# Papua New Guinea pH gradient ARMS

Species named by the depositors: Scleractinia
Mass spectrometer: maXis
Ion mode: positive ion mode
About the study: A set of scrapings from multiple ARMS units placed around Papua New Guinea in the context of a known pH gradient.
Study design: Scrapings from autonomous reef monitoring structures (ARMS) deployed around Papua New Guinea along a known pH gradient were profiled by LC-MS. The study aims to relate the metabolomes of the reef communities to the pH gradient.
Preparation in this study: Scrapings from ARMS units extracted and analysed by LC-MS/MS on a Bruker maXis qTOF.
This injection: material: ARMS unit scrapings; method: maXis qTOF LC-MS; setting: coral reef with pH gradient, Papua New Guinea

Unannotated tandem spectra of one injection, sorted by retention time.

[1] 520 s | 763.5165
[421.9081, 18]; [420.8878, 13]; [402.2676, 51]; [401.2629, 100]; [398.3246, 13]; [386.2354, 19]; [385.2325, 45]; [341.2621, 14]; [323.1233, 14]; [285.2210, 18]; [272.2006, 16]; [271.1946, 26]; [226.9454, 18]; [216.9224, 15]; [200.9537, 14]; [161.1264, 13]; [153.0483, 35]; [139.0392, 12]

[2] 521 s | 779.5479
[617.3530, 8]; [596.8854, 9]; [509.2167, 8]; [414.2701, 16]; [413.2718, 17]; [403.2699, 8]; [402.2669, 43]; [401.2650, 100]; [393.2974, 8]; [365.0799, 8]; [307.0438, 8]; [285.2209, 15]; [271.1975, 10]; [267.2099, 8]; [184.0651, 9]; [163.1164, 11]; [153.0541, 16]; [139.0348, 44]

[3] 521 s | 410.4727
[410.4724, 100]; [408.4937, 10]; [393.2212, 9]; [383.2142, 7]; [371.1589, 8]; [353.2483, 7]; [325.2161, 8]; [270.3225, 9]; [214.2540, 6]; [186.2259, 6]; [181.0461, 23]; [162.1284, 9]; [153.0502, 20]; [144.9302, 6]; [139.0361, 81]; [138.0163, 8]; [123.0403, 14]; [105.0676, 6]

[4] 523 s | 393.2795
[365.2317, 18]; [283.1942, 16]; [227.1450, 20]; [224.1465, 18]; [187.1448, 22]; [186.1279, 21]; [183.1290, 16]; [149.1289, 16]; [145.1016, 15]; [141.0889, 18]; [131.0820, 100]; [125.0520, 20]; [118.0555, 20]; [117.0694, 55]; [117.0542, 31]; [103.0516, 15]; [95.0494, 18]; [91.0524, 18]

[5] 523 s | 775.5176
[762.4683, 12]; [581.4173, 13]; [446.9015, 14]; [440.8928, 12]; [414.2710, 30]; [413.2649, 100]; [402.2770, 16]; [401.2643, 54]; [387.2421, 13]; [385.2385, 30]; [381.2776, 17]; [245.0309, 13]; [242.9201, 12]; [181.0503, 14]; [153.0496, 55]; [150.1221, 14]; [140.0342, 12]; [139.0361, 58]

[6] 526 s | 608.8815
[606.3582, 13]; [547.2328, 15]; [469.2134, 19]; [404.9234, 18]; [379.2561, 15]; [377.1777, 24]; [376.7565, 15]; [353.2462, 15]; [341.2310, 17]; [336.9258, 28]; [298.3302, 25]; [249.1837, 14]; [242.9493, 15]; [240.1871, 15]; [221.1128, 16]; [200.9541, 100]; [135.0011, 18]; [107.0870, 18]

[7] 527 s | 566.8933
[565.2293, 16]; [391.2372, 11]; [292.2161, 13]; [285.1119, 11]; [276.9679, 11]; [275.1492, 11]; [270.2196, 11]; [241.2034, 16]; [234.1010, 13]; [231.0600, 13]; [226.9513, 100]; [216.9192, 14]; [213.0120, 13]; [208.9447, 12]; [175.9545, 12]; [173.0769, 14]; [160.1262, 12]; [158.9639, 27]

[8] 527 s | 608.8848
[606.9378, 19]; [606.9035, 15]; [606.4142, 28]; [576.9051, 19]; [565.2057, 17]; [445.3116, 16]; [404.9193, 38]; [362.9260, 23]; [339.1977, 18]; [336.9263, 100]; [307.1400, 20]; [245.0825, 15]; [242.9219, 17]; [239.1554, 21]; [234.1253, 17]; [226.9503, 16]; [200.9521, 86]; [158.9623, 15]

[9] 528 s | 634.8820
[632.4634, 9]; [598.9066, 9]; [532.3245, 13]; [517.3201, 12]; [512.3754, 9]; [504.0036, 10]; [447.3825, 10]; [379.2823, 11]; [357.0597, 10]; [353.9301, 9]; [340.1829, 9]; [294.9394, 10]; [253.0623, 10]; [243.0915, 11]; [226.9494, 100]; [174.1343, 8]; [158.9641, 31]; [130.0863, 12]

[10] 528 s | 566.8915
[565.2978, 9]; [435.3204, 11]; [343.0631, 9]; [331.8107, 9]; [331.1512, 9]; [329.2490, 8]; [305.9225, 9]; [276.1459, 9]; [230.9244, 11]; [227.9628, 9]; [226.9506, 100]; [221.1478, 9]; [193.0807, 9]; [177.1013, 9]; [173.1325, 8]; [158.9619, 33]; [123.0410, 10]; [109.1020, 11]

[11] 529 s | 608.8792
[577.3962, 18]; [576.4805, 18]; [489.1853, 19]; [471.1873, 19]; [392.2557, 17]; [375.2457, 17]; [374.2209, 15]; [341.2400, 17]; [336.9217, 18]; [330.2817, 17]; [326.2073, 18]; [310.9408, 16]; [288.9233, 16]; [267.9716, 19]; [224.7936, 17]; [200.9509, 100]; [133.1017, 17]; [131.0889, 18]

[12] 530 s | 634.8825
[633.2929, 11]; [589.0389, 7]; [549.2711, 7]; [430.9165, 9]; [417.2322, 7]; [400.2189, 12]; [365.2509, 7]; [362.9220, 9]; [352.9078, 8]; [341.2362, 8]; [325.2698, 8]; [294.9354, 7]; [289.1636, 10]; [229.1200, 10]; [227.9493, 9]; [226.9507, 100]; [167.1049, 8]; [158.9576, 8]

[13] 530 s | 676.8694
[582.8581, 17]; [579.9596, 15]; [578.3551, 20]; [404.9230, 24]; [403.2411, 18]; [397.2362, 17]; [362.9344, 29]; [341.2510, 16]; [336.9304, 33]; [333.9449, 17]; [301.1506, 20]; [277.2078, 17]; [265.9619, 20]; [257.0378, 18]; [244.9188, 18]; [226.9651, 21]; [200.9487, 100]; [158.9600, 15]

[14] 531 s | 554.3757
[554.3743, 100]; [551.2194, 11]; [542.7342, 14]; [510.5751, 11]; [474.8986, 11]; [461.3649, 11]; [336.9312, 13]; [323.1528, 12]; [265.9724, 11]; [247.8811, 11]; [221.1212, 18]; [216.9270, 16]; [213.1622, 13]; [200.9550, 16]; [165.1277, 12]; [158.9616, 12]; [145.0983, 13]; [121.0667, 11]

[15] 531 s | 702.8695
[699.5768, 14]; [683.4058, 12]; [603.3613, 13]; [467.3648, 13]; [430.8997, 16]; [405.2270, 12]; [362.9300, 19]; [339.3246, 15]; [319.1831, 16]; [310.9242, 13]; [294.9429, 14]; [286.2073, 14]; [226.9512, 100]; [216.9300, 16]; [195.1048, 12]; [175.1469, 15]; [158.9670, 18]; [62.9784, 12]

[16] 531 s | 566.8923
[528.9825, 7]; [476.3459, 7]; [439.3452, 8]; [359.2368, 8]; [314.2073, 7]; [279.1124, 7]; [267.1775, 7]; [248.1569, 7]; [226.9505, 100]; [221.1212, 7]; [200.9552, 14]; [200.1575, 8]; [161.1319, 7]; [158.9617, 24]; [150.1324, 9]; [131.0814, 11]; [121.1039, 8]; [119.0827, 7]

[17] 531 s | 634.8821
[501.3131, 18]; [500.2977, 14]; [488.3243, 17]; [465.3233, 15]; [437.2036, 16]; [388.2809, 16]; [362.9171, 19]; [307.9693, 14]; [294.9392, 14]; [269.1105, 15]; [261.1615, 13]; [237.1351, 15]; [227.9511, 13]; [226.9486, 100]; [190.0672, 14]; [158.9625, 32]; [133.0883, 23]; [112.1117, 21]

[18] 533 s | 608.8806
[606.1790, 18]; [605.3756, 18]; [591.5584, 17]; [564.5728, 21]; [411.3510, 16]; [403.0854, 20]; [375.2570, 17]; [362.9004, 19]; [362.2827, 19]; [336.9240, 17]; [305.2226, 15]; [270.9708, 18]; [268.9287, 21]; [268.2519, 18]; [265.9540, 18]; [227.9678, 16]; [200.9512, 100]; [158.9537, 18]

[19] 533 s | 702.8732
[598.4909, 13]; [499.2776, 12]; [498.8952, 11]; [493.0403, 11]; [424.8731, 10]; [362.9268, 49]; [360.8862, 10]; [358.2822, 10]; [357.2056, 11]; [296.8799, 10]; [294.9405, 16]; [273.1867, 9]; [269.9594, 13]; [227.9527, 18]; [226.9497, 100]; [156.0365, 16]; [140.9566, 10]; [112.0104, 11]

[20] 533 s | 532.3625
[532.3557, 100]; [530.3945, 10]; [530.2178, 11]; [527.4032, 11]; [517.4232, 11]; [481.2332, 10]; [398.9008, 11]; [397.9594, 12]; [395.2946, 16]; [393.0436, 10]; [373.1515, 13]; [331.0998, 10]; [330.2493, 13]; [303.2196, 11]; [294.9456, 12]; [243.9326, 12]; [227.9648, 15]; [226.9592, 10]

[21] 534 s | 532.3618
[532.3594, 100]; [530.3443, 10]; [529.3931, 8]; [529.3499, 11]; [528.1392, 9]; [481.2723, 9]; [457.3115, 9]; [405.2820, 9]; [399.2506, 13]; [395.4302, 10]; [394.3031, 8]; [362.9250, 8]; [276.2775, 9]; [259.9496, 9]; [243.9356, 9]; [226.9491, 15]; [190.9182, 9]; [158.9612, 12]

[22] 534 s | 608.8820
[606.4341, 11]; [526.3752, 11]; [501.4321, 12]; [364.9353, 12]; [357.2092, 11]; [336.9256, 15]; [317.2261, 13]; [310.9198, 14]; [294.1599, 12]; [271.0690, 11]; [270.9740, 10]; [263.1360, 11]; [242.9295, 12]; [226.9519, 12]; [215.0954, 12]; [200.9518, 100]; [200.8559, 16]; [158.9599, 11]

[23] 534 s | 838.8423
[790.4507, 14]; [647.9005, 14]; [539.2933, 16]; [493.2390, 16]; [491.3137, 15]; [472.9043, 14]; [461.2162, 21]; [460.2246, 33]; [459.2168, 13]; [431.9178, 14]; [430.9114, 100]; [404.9374, 15]; [403.2092, 19]; [401.2534, 13]; [377.2531, 15]; [362.9256, 33]; [226.9548, 56]; [176.1408, 16]

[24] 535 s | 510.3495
[510.3432, 100]; [508.5175, 6]; [508.4681, 5]; [507.4454, 5]; [489.3715, 6]; [474.3218, 7]; [436.9081, 6]; [404.9145, 10]; [376.8676, 6]; [373.0216, 8]; [363.2463, 6]; [344.0075, 6]; [315.9167, 8]; [306.8980, 5]; [268.3014, 6]; [226.9508, 8]; [200.9523, 7]; [158.9616, 6]

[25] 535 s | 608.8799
[594.3755, 15]; [549.1420, 16]; [535.4470, 21]; [493.4834, 18]; [404.2419, 32]; [336.9211, 19]; [316.1679, 16]; [300.8925, 16]; [295.2027, 24]; [273.1708, 16]; [264.2549, 21]; [242.9178, 15]; [211.0926, 18]; [202.9547, 25]; [201.9551, 16]; [200.9529, 100]; [158.9591, 30]; [140.0370, 16]

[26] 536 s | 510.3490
[510.3471, 100]; [508.5404, 6]; [508.3361, 7]; [507.4773, 10]; [467.2792, 8]; [465.7489, 7]; [464.5170, 7]; [454.2625, 7]; [452.2075, 7]; [439.2162, 5]; [439.1537, 9]; [431.4181, 5]; [325.0628, 8]; [271.2502, 7]; [243.0514, 7]; [187.1428, 8]; [155.0368, 7]; [135.1142, 8]

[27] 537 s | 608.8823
[607.2916, 29]; [590.5540, 15]; [374.2261, 16]; [344.2774, 14]; [336.9261, 31]; [317.1528, 17]; [283.1920, 14]; [276.1594, 15]; [269.9570, 15]; [267.9530, 17]; [263.2112, 14]; [263.1305, 20]; [227.9535, 16]; [226.9555, 16]; [217.9544, 19]; [200.9530, 100]; [146.0324, 18]; [133.1045, 18]

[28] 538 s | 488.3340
[488.3349, 100]; [486.3651, 6]; [449.6960, 5]; [444.2808, 5]; [423.2097, 5]; [421.3071, 7]; [419.3453, 7]; [416.2212, 5]; [336.9284, 6]; [255.1018, 5]; [227.9512, 7]; [226.9543, 7]; [224.1345, 5]; [216.9200, 4]; [201.9520, 7]; [200.9493, 15]; [158.9642, 5]; [145.9600, 5]

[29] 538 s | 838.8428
[723.8280, 16]; [686.1650, 17]; [566.8901, 19]; [502.9357, 16]; [498.9195, 22]; [498.8951, 16]; [496.2542, 17]; [465.2325, 16]; [432.1822, 16]; [431.9215, 24]; [430.9117, 100]; [427.1410, 16]; [397.2216, 16]; [363.9403, 17]; [362.9215, 50]; [296.9419, 21]; [280.8985, 16]; [226.9492, 54]

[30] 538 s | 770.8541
[769.2937, 22]; [768.4966, 25]; [704.4765, 16]; [465.2267, 18]; [449.2614, 18]; [431.9226, 17]; [430.9162, 18]; [362.9229, 63]; [330.2424, 17]; [329.2407, 29]; [321.1341, 15]; [294.9400, 29]; [259.2061, 17]; [226.9506, 100]; [184.0725, 20]; [158.9670, 17]; [135.0815, 17]; [125.0134, 18]

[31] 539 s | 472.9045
[471.2963, 11]; [471.2185, 11]; [470.3635, 22]; [429.2207, 35]; [429.1877, 13]; [417.2816, 11]; [359.9955, 15]; [336.9270, 12]; [329.2269, 18]; [269.1395, 13]; [268.9306, 13]; [268.0240, 13]; [226.9445, 16]; [212.8656, 11]; [201.9542, 17]; [200.9498, 100]; [172.1151, 34]; [171.9768, 15]

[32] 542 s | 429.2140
[429.2101, 34]; [325.1517, 4]; [320.0952, 4]; [319.1257, 3]; [319.0792, 12]; [318.0841, 15]; [317.0846, 100]; [277.7154, 3]; [258.0698, 4]; [226.9472, 15]; [206.9542, 4]; [204.9589, 46]; [196.1399, 3]; [179.1117, 4]; [165.0853, 5]; [158.9622, 17]; [157.1000, 5]; [137.0547, 3]

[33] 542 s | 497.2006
[466.3192, 13]; [454.3292, 22]; [431.2145, 14]; [430.2101, 56]; [429.2034, 73]; [319.0773, 35]; [318.0772, 15]; [317.0804, 87]; [299.1891, 14]; [294.9360, 18]; [237.0718, 13]; [226.9472, 79]; [204.9653, 14]; [200.9520, 14]; [195.0572, 14]; [189.0175, 16]; [159.9691, 13]; [158.9610, 100]

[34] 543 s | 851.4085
[735.1967, 12]; [608.8726, 11]; [515.9036, 11]; [498.9134, 11]; [472.8962, 11]; [448.5024, 10]; [447.1872, 18]; [446.9088, 11]; [446.3260, 12]; [445.1837, 100]; [442.8891, 11]; [431.1995, 11]; [430.9230, 13]; [430.2070, 15]; [294.9417, 11]; [242.9422, 13]; [235.2368, 10]; [189.0612, 15]

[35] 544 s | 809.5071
[514.9136, 19]; [504.2169, 16]; [431.2010, 27]; [429.2104, 88]; [404.9082, 25]; [404.2879, 26]; [403.2810, 100]; [395.3116, 32]; [393.0909, 16]; [355.3198, 17]; [336.9341, 16]; [272.2204, 15]; [265.9587, 15]; [226.9499, 46]; [200.9462, 21]; [159.9715, 17]; [153.0454, 15]; [141.0417, 15]

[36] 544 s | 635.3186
[633.6086, 12]; [633.4193, 11]; [565.3391, 11]; [503.3146, 11]; [429.1873, 11]; [367.2658, 17]; [367.2391, 12]; [362.9268, 22]; [344.2356, 11]; [294.9308, 17]; [292.9052, 13]; [275.1507, 12]; [243.9294, 12]; [226.9500, 100]; [202.0536, 10]; [159.9564, 12]; [158.9913, 16]; [158.9634, 32]

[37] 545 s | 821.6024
[821.5925, 100]; [621.8604, 13]; [491.3354, 12]; [447.8948, 12]; [442.3104, 12]; [438.5077, 12]; [430.9410, 14]; [430.9038, 15]; [430.2097, 15]; [429.2105, 15]; [413.2564, 20]; [411.1120, 11]; [409.2257, 13]; [294.9453, 12]; [283.2042, 12]; [243.9447, 11]; [226.9485, 14]; [221.1145, 11]

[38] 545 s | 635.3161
[635.3124, 20]; [632.5565, 16]; [632.4564, 12]; [570.1945, 11]; [568.4423, 14]; [534.2761, 15]; [495.2739, 13]; [439.4855, 14]; [430.8931, 13]; [421.9037, 11]; [320.0929, 12]; [312.1807, 12]; [294.9331, 21]; [264.2735, 16]; [228.9538, 12]; [227.9563, 13]; [226.9496, 100]; [158.9672, 24]

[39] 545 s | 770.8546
[768.5195, 19]; [767.4841, 17]; [567.2424, 12]; [513.2936, 10]; [499.9131, 11]; [495.8764, 12]; [432.9292, 13]; [430.9197, 27]; [427.2759, 12]; [412.3801, 11]; [395.3033, 12]; [363.1693, 12]; [362.9273, 43]; [360.3189, 11]; [240.0284, 11]; [226.9488, 100]; [185.0732, 13]; [151.0746, 10]

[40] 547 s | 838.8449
[795.1642, 22]; [769.5660, 34]; [628.2252, 15]; [566.9001, 15]; [498.8969, 59]; [474.3600, 17]; [469.2676, 16]; [451.9143, 24]; [431.9280, 19]; [430.9083, 100]; [429.2133, 30]; [397.3087, 20]; [362.9220, 64]; [317.0846, 16]; [269.1492, 22]; [227.9486, 17]; [226.9497, 44]; [158.9678, 38]

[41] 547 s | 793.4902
[793.4796, 100]; [779.1837, 12]; [518.3004, 16]; [472.7143, 11]; [472.1649, 11]; [456.8311, 14]; [447.8998, 13]; [433.3412, 11]; [429.2742, 12]; [429.2096, 31]; [405.8354, 12]; [378.9097, 12]; [336.9244, 11]; [319.2465, 15]; [248.1627, 13]; [226.9506, 19]; [158.9595, 13]; [129.9839, 13]

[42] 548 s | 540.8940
[538.5953, 23]; [507.3473, 12]; [477.1526, 15]; [446.8823, 13]; [429.2176, 15]; [375.2046, 14]; [283.1154, 12]; [271.1388, 14]; [270.0551, 13]; [269.9374, 15]; [265.9635, 13]; [226.9514, 21]; [211.1475, 18]; [200.9496, 100]; [160.1231, 13]; [158.9624, 48]; [151.1486, 16]; [107.9692, 15]

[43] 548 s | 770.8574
[498.8858, 16]; [467.1286, 14]; [430.9149, 25]; [410.2628, 15]; [406.3659, 14]; [389.1994, 19]; [362.9286, 57]; [355.2507, 18]; [329.2457, 23]; [294.9393, 34]; [255.9296, 14]; [226.9504, 100]; [185.1444, 16]; [184.0709, 24]; [158.9709, 33]; [146.9984, 14]; [145.1056, 14]; [117.0517, 13]

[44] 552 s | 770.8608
[766.2971, 16]; [634.8785, 26]; [567.8945, 16]; [566.8993, 38]; [498.9014, 46]; [488.8888, 16]; [434.3175, 20]; [430.9138, 100]; [411.1711, 18]; [404.2872, 17]; [401.9496, 16]; [401.2911, 16]; [393.3006, 30]; [362.9277, 51]; [307.2581, 16]; [226.9522, 41]; [174.9315, 17]; [158.9621, 16]

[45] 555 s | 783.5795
[514.8936, 4]; [425.2856, 3]; [415.2661, 3]; [414.2701, 15]; [413.2659, 65]; [394.3039, 19]; [393.2988, 100]; [375.9358, 3]; [336.9238, 6]

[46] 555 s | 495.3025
[495.3026, 100]; [439.8679, 15]; [422.3356, 13]; [379.3066, 17]; [360.1398, 12]; [344.2484, 14]; [297.8458, 12]; [257.1477, 16]; [226.9503, 36]; [221.9304, 18]; [220.9413, 22]; [217.1504, 13]; [207.0930, 11]; [177.0568, 14]; [158.9621, 41]; [158.1100, 18]; [156.9335, 21]; [123.0436, 11]

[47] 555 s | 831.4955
[488.9194, 4]; [465.1969, 4]; [464.1776, 9]; [463.1813, 22]; [462.1897, 34]; [461.1834, 100]; [442.2979, 7]; [441.3021, 15]; [439.5033, 5]; [438.5040, 6]; [430.9394, 4]; [426.9494, 4]; [413.2568, 4]; [393.2966, 14]; [360.9523, 4]; [349.0500, 5]; [236.9441, 4]; [226.9514, 9]

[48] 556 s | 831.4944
[478.1580, 11]; [477.1690, 8]; [476.2016, 7]; [463.1807, 18]; [462.1844, 22]; [461.3659, 8]; [461.1812, 100]; [441.2969, 15]; [438.5014, 12]; [415.1942, 8]; [413.2724, 14]; [394.2971, 7]; [393.3008, 17]; [384.4753, 7]; [337.9300, 7]; [266.9932, 7]; [226.9485, 16]; [139.0381, 7]

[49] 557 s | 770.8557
[562.1285, 15]; [504.3266, 14]; [498.9001, 22]; [472.9023, 21]; [461.1859, 23]; [430.9149, 33]; [417.1449, 15]; [413.2655, 59]; [399.2008, 13]; [380.2970, 17]; [379.2809, 33]; [362.9283, 48]; [349.0689, 15]; [296.9499, 14]; [294.9382, 15]; [226.9494, 100]; [184.0686, 13]; [158.9608, 33]

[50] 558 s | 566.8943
[564.4030, 15]; [450.3080, 16]; [443.4294, 14]; [420.2953, 13]; [386.4392, 18]; [379.2856, 13]; [339.1883, 17]; [279.0768, 13]; [237.1545, 15]; [226.9507, 100]; [207.1020, 13]; [200.9479, 18]; [183.1158, 14]; [173.1327, 16]; [158.9635, 59]; [157.0950, 12]; [143.0818, 14]; [121.1015, 15]

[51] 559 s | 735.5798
[732.5768, 4]; [381.2869, 5]; [380.2845, 24]; [379.2813, 100]; [153.0513, 21]; [140.0373, 4]; [139.0357, 33]

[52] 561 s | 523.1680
[521.3254, 5]; [340.3611, 5]; [290.0793, 5]; [288.0814, 7]; [256.1331, 7]; [242.1436, 7]; [227.1178, 5]; [224.1353, 100]; [210.1159, 7]; [209.1473, 5]; [209.1132, 36]; [196.0085, 5]; [195.0992, 6]; [181.0990, 5]; [165.0861, 5]; [151.1081, 5]; [143.0862, 5]; [113.0215, 13]

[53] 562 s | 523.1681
[520.4766, 12]; [484.2701, 12]; [336.9179, 12]; [266.2758, 13]; [256.1360, 15]; [242.1506, 12]; [242.1072, 12]; [226.1419, 12]; [225.1392, 32]; [224.1357, 100]; [210.1161, 21]; [209.1110, 92]; [189.1588, 14]; [180.1083, 12]; [168.0731, 12]; [167.0836, 16]; [123.1163, 16]; [109.0971, 13]

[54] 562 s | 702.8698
[626.3378, 9]; [571.5145, 10]; [545.4647, 9]; [498.9089, 9]; [481.1786, 9]; [430.9143, 16]; [430.8362, 9]; [377.2206, 9]; [362.9230, 29]; [347.2612, 9]; [295.9363, 12]; [294.9336, 8]; [289.2741, 8]; [230.2501, 8]; [227.9541, 10]; [226.9495, 100]; [182.9775, 8]; [158.9606, 14]

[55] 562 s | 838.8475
[674.4041, 8]; [568.8722, 7]; [566.8852, 10]; [517.2261, 7]; [498.9022, 18]; [491.2631, 7]; [485.3788, 7]; [475.2249, 8]; [431.9133, 10]; [430.9089, 100]; [363.9307, 13]; [362.9194, 28]; [294.9305, 8]; [284.2894, 7]; [226.9477, 20]; [225.9429, 8]; [200.9566, 9]; [158.9630, 8]

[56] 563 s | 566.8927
[338.2582, 10]; [320.1852, 9]; [314.1915, 9]; [294.9381, 10]; [288.0439, 10]; [267.1638, 10]; [227.9528, 10]; [226.9496, 100]; [213.1496, 10]; [209.1357, 19]; [182.1148, 9]; [179.1012, 9]; [160.1147, 10]; [158.9641, 72]; [150.1512, 9]; [143.0885, 10]; [135.1112, 10]; [123.0736, 11]

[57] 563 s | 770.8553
[768.3257, 9]; [709.5366, 9]; [633.3770, 10]; [568.5081, 9]; [568.4434, 11]; [566.8748, 11]; [521.2999, 9]; [520.2372, 10]; [498.9119, 9]; [491.2599, 12]; [430.9083, 43]; [362.9278, 71]; [335.2112, 10]; [307.3291, 10]; [294.9359, 16]; [292.9250, 9]; [226.9484, 100]; [184.0694, 17]

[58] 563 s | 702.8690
[700.5773, 11]; [566.8674, 8]; [446.3033, 9]; [441.1973, 8]; [431.9161, 9]; [430.9135, 14]; [425.2497, 9]; [408.2877, 9]; [379.1722, 8]; [363.9183, 13]; [362.9259, 45]; [337.0868, 10]; [294.9318, 14]; [228.9449, 8]; [227.9509, 11]; [226.9486, 100]; [207.1201, 8]; [158.9614, 12]

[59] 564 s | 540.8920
[539.3538, 14]; [538.5993, 12]; [525.3884, 14]; [501.3599, 10]; [438.2717, 12]; [393.2914, 10]; [375.2759, 11]; [371.1696, 14]; [317.1263, 13]; [311.2457, 13]; [265.9615, 16]; [226.9397, 9]; [219.9646, 11]; [208.1066, 17]; [200.9494, 100]; [158.9585, 14]; [130.9884, 12]; [122.1041, 11]

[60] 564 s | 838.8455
[769.4854, 21]; [707.2853, 13]; [702.8797, 13]; [567.8867, 13]; [566.9014, 22]; [556.8712, 13]; [498.8929, 16]; [472.1420, 14]; [465.5102, 14]; [432.8986, 13]; [430.9070, 100]; [362.9241, 84]; [294.9354, 28]; [228.9540, 14]; [226.9497, 78]; [219.0918, 12]; [173.0794, 17]; [158.9599, 12]
